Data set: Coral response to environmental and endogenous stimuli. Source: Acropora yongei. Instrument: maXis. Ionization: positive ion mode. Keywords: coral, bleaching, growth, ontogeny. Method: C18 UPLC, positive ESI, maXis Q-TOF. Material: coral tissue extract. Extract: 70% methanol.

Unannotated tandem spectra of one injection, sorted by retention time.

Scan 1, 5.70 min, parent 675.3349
95.086 58
115.070 73
121.104 67
147.116 90
163.065 59
243.202 100
261.212 95
262.224 61
292.973 55
336.265 67
346.161 54
361.198 56
431.416 55
437.189 91
497.303 59
518.018 57
533.266 72
673.335 57

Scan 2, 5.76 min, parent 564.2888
119.086 9
121.099 9
146.982 100
148.991 9
175.157 8
180.083 8
181.120 8
359.264 36
381.236 34
382.243 13
409.075 10
445.326 10
453.273 10
477.164 9
505.228 70
506.242 20
561.290 9
561.326 12

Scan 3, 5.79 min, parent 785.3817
229.126 11
381.240 12
387.215 13
417.211 15
437.202 12
451.183 12
529.964 12
530.262 100
530.764 33
531.272 67
531.775 77
532.280 20
532.785 25
533.273 13
533.794 11
534.266 14
674.118 12
767.896 11

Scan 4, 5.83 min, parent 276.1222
93.071 15
103.021 11
109.022 15
109.104 16
118.032 13
119.018 24
131.002 100
147.031 36
149.012 31
156.037 40
158.997 14
161.136 16
165.042 18
167.025 14
191.943 12
219.014 12
221.042 20
233.038 19

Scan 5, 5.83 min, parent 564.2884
104.106 40
139.113 7
146.981 16
147.003 6
175.107 7
190.177 6
217.126 7
229.156 8
269.085 7
321.245 7
381.254 7
385.202 6
439.078 7
479.179 6
505.234 100
506.234 46
507.371 7
561.340 9

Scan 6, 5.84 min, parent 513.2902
104.108 33
132.101 36
145.101 28
157.100 45
161.135 55
173.135 29
175.149 46
177.167 23
195.099 28
213.166 43
215.175 28
241.192 52
259.207 60
260.203 35
276.130 23
277.212 29
351.249 23
511.288 100

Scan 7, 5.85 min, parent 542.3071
104.107 32
125.001 5
133.102 6
158.999 3
163.116 3
166.069 4
181.029 5
184.074 100
185.077 9
189.009 3
258.113 4
335.268 5
359.258 4
442.483 4
481.239 11
482.237 8
524.314 10
539.371 4

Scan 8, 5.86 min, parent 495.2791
104.108 38
109.106 19
119.088 24
131.084 25
135.119 16
137.069 22
147.001 16
171.073 15
184.073 100
185.127 18
193.080 18
205.112 17
257.190 16
258.105 17
258.167 16
282.901 17
311.253 16
353.248 17

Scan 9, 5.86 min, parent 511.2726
91.052 48
99.051 43
104.108 92
107.090 37
109.099 37
119.083 51
121.101 100
132.104 55
133.099 59
145.103 38
147.117 42
161.139 37
163.108 50
175.146 40
199.145 58
215.185 44
241.196 98
325.091 38

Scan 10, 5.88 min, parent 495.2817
93.073 20
102.026 12
104.106 25
117.073 12
121.095 18
127.037 18
133.102 14
184.073 100
185.076 17
226.174 11
234.047 11
311.268 11
333.238 13
339.111 14
363.244 12
371.165 11
389.260 19
399.746 10

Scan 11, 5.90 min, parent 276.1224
97.027 19
105.070 15
112.987 20
118.030 18
119.086 31
124.993 15
131.002 100
131.084 16
147.031 19
149.013 60
156.036 45
158.996 16
161.071 18
161.134 15
173.010 17
191.024 37
203.026 26
233.029 16

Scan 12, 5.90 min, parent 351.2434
105.070 66
107.084 49
117.070 43
119.086 100
121.099 32
133.102 57
135.116 56
143.085 42
145.102 79
157.099 29
161.135 68
171.119 40
173.133 42
175.150 46
176.152 38
217.162 33
241.198 83
259.205 46

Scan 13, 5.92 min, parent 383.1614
97.062 7
131.004 20
156.038 27
158.997 21
159.112 8
177.173 9
219.018 7
221.121 17
228.060 16
237.065 8
268.126 7
293.057 9
302.146 100
303.151 7
321.054 11
367.191 22
368.204 8
381.257 10

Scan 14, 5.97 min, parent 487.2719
110.066 50
123.076 50
135.012 55
147.122 71
183.059 51
185.046 100
191.045 44
217.193 46
237.144 57
253.057 49
269.151 69
293.066 56
345.191 48
395.254 57
404.199 53
441.270 50
465.048 53
485.240 47

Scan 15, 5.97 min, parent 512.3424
104.104 100
105.117 72
123.050 46
132.102 45
135.003 39
161.132 39
213.115 53
243.093 38
262.967 37
275.155 51
340.142 42
360.213 49
375.850 40
389.153 41
416.113 37
431.678 40
452.300 40
510.307 40

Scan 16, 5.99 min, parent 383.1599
131.087 15
135.008 14
156.037 26
158.998 21
159.122 16
177.009 15
182.035 16
183.044 14
184.103 14
199.034 20
219.050 37
221.122 66
228.054 32
257.075 17
275.047 22
293.055 25
302.147 100
367.194 43

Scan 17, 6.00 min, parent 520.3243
184.076 100
185.083 20
189.182 17
207.103 15
209.122 18
245.070 20
262.090 22
271.195 22
292.984 17
300.147 16
319.197 16
373.281 24
374.158 16
381.205 19
384.187 19
399.165 15
462.343 17
475.283 18

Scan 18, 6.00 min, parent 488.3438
104.108 100
124.998 17
132.101 62
133.107 41
134.048 17
173.132 18
182.995 18
184.065 18
199.147 17
200.949 18
214.028 23
221.117 18
261.026 18
401.255 18
414.097 18
418.120 21
429.267 25
472.290 19

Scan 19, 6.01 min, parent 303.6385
104.107 31
105.112 17
112.991 18
125.001 56
131.003 40
149.019 20
158.042 20
162.948 30
181.027 49
184.074 100
185.079 31
218.965 19
219.148 17
226.028 20
228.972 23
240.099 60
249.079 18
254.990 19

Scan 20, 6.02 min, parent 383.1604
131.005 23
140.990 22
167.025 22
171.124 22
203.025 22
219.056 25
221.120 100
228.055 72
237.061 23
239.134 22
249.172 23
258.874 26
284.893 26
293.045 32
302.146 68
316.358 22
351.214 23
367.195 52

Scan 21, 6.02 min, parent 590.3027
135.119 9
139.068 6
146.983 100
184.073 7
213.170 7
289.225 6
322.108 6
331.254 8
350.283 7
385.275 44
405.301 24
407.256 32
408.261 27
431.070 6
531.243 50
532.245 36
533.259 7
590.307 16

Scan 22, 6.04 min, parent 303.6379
91.056 56
104.107 63
117.073 32
123.111 54
124.998 55
129.068 32
145.101 43
147.117 33
158.037 37
180.957 31
181.027 67
184.074 98
209.047 33
212.237 84
214.156 34
217.070 34
240.102 100
246.087 34

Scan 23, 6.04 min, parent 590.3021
146.982 100
147.987 17
171.117 19
184.072 50
250.115 17
301.103 16
302.143 16
332.268 16
335.212 16
385.277 36
385.964 16
386.289 22
405.300 23
407.257 71
408.257 28
419.293 16
531.245 72
532.237 28

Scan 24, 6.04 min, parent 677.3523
98.971 86
199.150 96
265.082 73
268.120 76
277.186 91
282.908 89
288.167 83
291.202 69
315.160 84
332.299 99
375.144 86
386.879 79
388.266 89
439.249 87
450.824 84
481.224 100
617.339 74
658.343 80

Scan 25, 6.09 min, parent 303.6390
91.053 22
104.107 45
105.070 23
112.991 52
119.086 22
123.116 18
124.999 26
133.033 18
158.038 27
162.950 18
180.960 26
184.072 100
192.959 24
212.239 26
226.015 19
240.104 24
254.995 34
265.106 23

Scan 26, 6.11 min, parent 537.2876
104.107 100
127.072 44
132.102 82
133.107 45
178.109 44
197.128 51
199.027 65
211.150 57
233.007 51
241.195 49
335.216 44
336.167 52
375.245 45
409.232 50
517.286 50
530.226 44
535.284 58
535.331 61

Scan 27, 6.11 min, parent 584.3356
95.086 11
123.046 13
146.974 14
179.104 17
289.003 12
293.922 12
301.905 11
337.102 13
356.119 15
356.183 13
364.296 14
430.298 14
514.301 21
525.279 100
526.282 18
528.284 13
546.200 13
550.338 11

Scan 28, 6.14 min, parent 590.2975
104.106 16
123.076 12
146.982 100
151.110 11
157.100 12
221.149 13
320.945 12
333.247 13
387.292 37
388.292 14
405.303 16
409.264 37
503.273 15
531.243 20
532.256 17
533.266 51
534.260 14
588.348 17

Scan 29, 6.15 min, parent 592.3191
106.055 18
146.982 100
161.130 16
173.135 13
208.002 33
264.078 15
308.235 14
313.132 14
321.273 13
387.193 14
387.287 60
405.296 12
409.272 30
531.245 16
533.265 52
534.271 21
589.322 18
589.365 21

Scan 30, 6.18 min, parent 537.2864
104.106 95
127.112 53
233.120 56
237.041 61
245.127 54
256.935 51
259.080 53
263.171 59
277.135 50
301.176 52
319.222 68
324.883 50
340.193 51
373.009 53
373.262 56
461.335 51
474.382 52
535.306 100

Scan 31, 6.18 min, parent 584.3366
111.046 5
123.078 5
146.979 4
147.151 5
194.094 5
311.061 4
367.202 9
425.269 7
481.255 21
482.266 10
495.022 4
525.284 100
526.285 32
527.283 9
544.370 7
562.370 6
562.403 5
564.339 5

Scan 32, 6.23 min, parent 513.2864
104.107 100
105.108 49
121.097 53
124.045 52
139.015 51
155.022 50
223.110 67
253.035 53
271.149 50
293.138 50
294.065 58
333.938 52
377.824 51
393.267 50
454.294 66
459.255 57
478.268 76
495.238 51

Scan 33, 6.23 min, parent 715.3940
163.114 11
211.153 11
264.101 11
300.129 13
320.218 11
343.139 12
369.206 100
370.209 52
371.210 19
402.241 12
421.178 12
459.259 11
494.216 12
534.096 14
534.284 14
568.170 22
602.270 12
698.733 12

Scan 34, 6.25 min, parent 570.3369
104.109 13
109.102 11
133.105 11
136.049 12
145.098 13
157.108 11
184.075 100
185.080 17
198.118 11
235.135 12
252.105 13
333.167 11
345.133 11
388.282 12
400.283 12
509.261 18
567.482 12
568.341 15

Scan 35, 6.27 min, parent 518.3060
104.105 100
135.137 15
146.982 32
173.096 19
204.047 15
266.113 17
275.162 16
303.159 15
313.272 28
335.263 16
410.102 17
433.291 25
434.289 26
459.246 85
459.300 15
459.340 18
460.245 38
461.246 25

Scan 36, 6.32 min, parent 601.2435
107.084 60
153.090 75
191.001 67
191.070 84
235.129 62
235.178 61
237.132 68
270.996 100
301.210 86
306.999 61
308.151 64
345.026 62
374.250 62
393.253 83
414.790 63
507.214 63
563.762 76
581.242 63

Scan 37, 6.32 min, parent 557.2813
95.087 10
99.080 7
109.099 16
123.117 7
179.178 9
221.225 18
223.238 5
239.238 53
240.240 17
244.992 8
257.247 12
277.140 4
313.274 100
313.334 5
314.275 22
315.281 4
324.900 4
331.280 7

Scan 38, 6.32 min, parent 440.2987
124.014 9
133.061 9
155.012 12
181.082 9
194.058 10
207.103 10
217.037 11
222.959 10
245.158 9
266.284 100
267.287 37
281.143 10
284.299 31
294.174 10
298.068 11
357.171 17
364.256 11
397.120 11

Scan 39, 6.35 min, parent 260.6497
102.926 19
104.107 30
105.112 11
115.117 12
118.918 21
121.023 13
136.930 100
139.031 12
154.943 33
162.948 17
172.955 18
176.967 12
184.073 27
192.957 34
193.971 13
210.969 13
216.980 18
239.147 12

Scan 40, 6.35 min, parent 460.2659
120.967 10
145.999 18
176.993 91
195.003 13
210.963 6
266.290 6
267.280 6
270.160 6
285.308 5
296.055 6
308.947 6
337.272 12
396.189 5
399.228 17
401.235 6
417.239 100
418.247 23
419.243 6

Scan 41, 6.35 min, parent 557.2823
109.031 13
111.115 14
123.081 14
123.116 13
140.070 14
153.162 13
239.239 76
257.252 13
313.273 100
314.269 15
316.139 16
323.149 13
339.174 22
340.226 12
345.137 14
433.201 25
443.157 13
482.266 22

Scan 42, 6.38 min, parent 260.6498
104.107 20
118.922 27
130.027 17
134.943 12
136.932 100
148.918 12
154.943 44
162.946 34
172.955 51
176.944 12
180.960 24
184.077 20
192.959 34
193.968 18
198.971 16
210.970 36
228.975 28
254.995 26

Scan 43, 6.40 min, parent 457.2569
146.002 7
176.994 13
181.078 3
219.054 3
251.088 3
255.072 3
266.283 3
272.012 3
284.294 5
326.103 3
349.283 3
364.971 4
375.056 3
399.226 7
417.238 100
418.243 6
437.191 3
454.732 3

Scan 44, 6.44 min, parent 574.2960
91.056 14
95.086 14
131.089 9
137.134 9
150.135 9
161.099 8
163.119 9
173.023 9
183.022 7
184.073 41
233.231 7
292.208 7
315.273 11
389.305 100
390.305 23
460.224 9
476.269 8
529.296 8

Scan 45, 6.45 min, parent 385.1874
109.102 16
111.083 15
120.085 18
131.083 17
145.102 16
163.152 15
193.155 16
213.164 16
215.063 18
223.075 16
241.164 15
249.103 14
261.085 14
282.867 14
299.127 100
325.126 15
346.839 14
356.171 15

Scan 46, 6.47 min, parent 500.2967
106.065 69
124.076 100
125.000 51
125.080 16
167.062 15
181.026 16
186.028 15
204.045 81
205.035 14
216.985 19
224.912 15
260.068 32
299.134 14
308.182 16
348.918 16
413.150 16
414.227 15
422.061 19

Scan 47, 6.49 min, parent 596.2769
104.106 7
107.091 6
110.020 7
120.964 16
176.992 9
189.987 7
195.004 14
207.998 43
389.301 20
390.305 8
411.290 9
429.298 9
491.254 27
492.255 7
509.262 100
510.267 21
535.287 9
536.276 9

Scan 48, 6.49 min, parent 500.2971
97.099 15
98.987 23
106.065 100
107.068 17
109.106 20
124.078 54
124.995 15
184.097 15
185.076 15
204.046 44
205.045 23
209.153 22
219.136 15
260.072 27
296.151 19
314.171 25
389.377 18
461.317 16

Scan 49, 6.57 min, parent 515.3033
104.105 95
107.970 82
121.062 67
122.056 80
145.113 62
147.027 82
177.088 80
181.093 65
184.070 81
203.054 62
223.060 70
250.181 89
284.983 63
333.141 100
335.117 86
360.257 68
378.911 81
513.320 77

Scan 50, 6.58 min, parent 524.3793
107.966 23
123.078 19
151.068 21
159.067 19
160.123 19
162.020 20
184.070 36
233.113 20
235.162 19
236.147 100
237.152 19
238.157 19
277.186 25
325.176 21
348.138 24
363.302 19
451.233 20
508.375 20

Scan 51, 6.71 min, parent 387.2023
105.074 17
128.034 18
130.064 16
186.061 19
190.946 19
196.955 17
200.003 16
213.130 17
229.125 23
259.064 17
261.128 17
284.880 17
292.883 16
299.125 35
300.200 16
324.328 100
325.333 30
326.332 15

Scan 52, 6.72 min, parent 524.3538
107.965 18
123.079 17
166.009 19
174.098 21
184.073 100
203.031 18
237.093 16
263.135 14
274.068 21
292.896 15
303.294 14
347.254 19
361.665 15
366.198 19
374.070 18
379.273 16
408.834 18
522.242 17

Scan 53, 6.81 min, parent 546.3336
103.058 7
104.106 49
146.982 10
184.079 7
195.140 9
207.995 6
208.015 8
315.156 7
341.301 12
356.858 7
360.892 6
381.169 7
427.257 9
462.279 7
487.279 100
488.279 29
489.291 17
546.325 7

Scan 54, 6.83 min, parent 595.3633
149.100 74
184.089 68
187.107 100
192.953 67
265.133 66
301.148 70
317.212 70
323.113 71
342.892 86
349.204 73
400.877 74
431.839 68
435.183 66
437.824 79
454.249 89
493.278 75
577.228 81
593.321 68

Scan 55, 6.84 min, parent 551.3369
137.006 16
140.959 16
156.079 18
184.072 100
189.995 15
197.117 15
233.110 15
270.321 18
277.143 14
282.144 19
295.145 19
319.236 18
404.499 18
415.212 18
491.331 16
548.323 15
549.226 16
549.267 19

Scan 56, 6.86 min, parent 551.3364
107.968 38
184.069 100
261.150 38
262.928 40
265.179 32
273.218 31
298.907 41
349.272 37
351.178 33
363.180 36
366.857 44
386.476 46
403.039 35
404.283 38
407.860 36
491.207 33
506.287 36
549.376 66

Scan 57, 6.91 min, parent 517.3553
104.108 100
105.106 20
132.102 19
194.063 16
194.935 17
203.110 22
238.095 16
276.941 14
300.910 19
319.169 22
334.891 15
367.181 14
377.263 14
398.843 14
400.813 19
465.279 19
515.323 22
515.784 14

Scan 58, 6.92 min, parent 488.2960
120.965 6
137.055 4
145.999 11
176.992 54
178.000 3
195.003 11
220.030 4
320.226 3
347.303 3
365.301 8
365.336 3
427.258 6
428.261 4
433.235 3
445.269 100
446.273 23
447.278 10
473.320 3

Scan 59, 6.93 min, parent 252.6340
107.089 13
109.105 15
118.001 16
136.929 100
145.106 18
149.135 15
154.945 30
161.962 14
172.074 16
177.926 17
186.938 18
187.001 16
191.141 13
192.953 15
198.968 15
202.207 14
212.987 15
226.944 14

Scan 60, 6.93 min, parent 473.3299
125.098 80
195.102 83
212.186 69
232.039 89
249.245 81
291.148 74
295.019 65
304.348 100
314.080 88
336.920 65
337.248 59
338.064 59
347.103 56
389.165 64
413.260 69
417.295 54
471.261 54
471.328 56
